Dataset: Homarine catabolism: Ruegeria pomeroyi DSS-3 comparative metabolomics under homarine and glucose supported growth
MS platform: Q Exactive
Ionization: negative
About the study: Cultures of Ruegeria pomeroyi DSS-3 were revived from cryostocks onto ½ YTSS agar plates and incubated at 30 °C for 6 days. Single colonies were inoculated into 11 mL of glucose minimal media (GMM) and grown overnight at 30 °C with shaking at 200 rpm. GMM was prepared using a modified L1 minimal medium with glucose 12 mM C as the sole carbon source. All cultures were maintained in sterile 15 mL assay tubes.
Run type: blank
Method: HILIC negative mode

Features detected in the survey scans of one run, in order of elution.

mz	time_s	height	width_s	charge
165.077	997	5.8e4	15	-
161.082	997	5.4e4	8	-
164.082	997	4.7e4	44	-
193.072	997	4.1e4	9	-
182.931	997	3.2e4	13	-
65.013	998	3.0e5	5	-
108.019	998	1.1e5	8	-
135.067	998	5.6e4	5	-
94.003	998	4.6e4	11	-
88.987	998	4.2e4	28	-
238.889	998	3.7e4	20	-
183.067	998	3.4e4	31	-
95.979	1000	3.1e5	18	-
61.004	1000	5.9e4	14	-
235.121	1000	5.5e4	21	-
101.034	1000	4.2e4	138	-
221.154	1000	3.9e4	12	-
160.948	1000	3.6e4	13	-
214.081	1001	1.1e5	23	-
108.038	1001	6.7e4	9	-
235.953	1001	4.5e4	10	-
328.878	1001	3.2e4	18	-
61.005	1001	6.2e4	12	-
61.025	1001	3.9e4	18	-
214.933	1002	3.7e4	10	-
272.883	1002	3.3e4	10	-
258.921	1002	3.3e4	9	-
192.910	1003	3.3e4	8	-
114.933	1003	3.2e4	18	-
112.039	1003	3.2e4	27	-
61.017	1006	2.1e5	6	-
80.916	1006	3.2e4	12	-
82.960	1007	3.3e4	7	-
61.017	1009	1.5e5	3	-
280.905	1009	4.2e4	57	-
155.946	1009	3.6e4	18	-
193.072	1009	3.6e4	10	-
98.035	1010	5.1e4	13	-
61.009	1010	3.5e4	12	-
95.979	1011	2.7e5	11	-
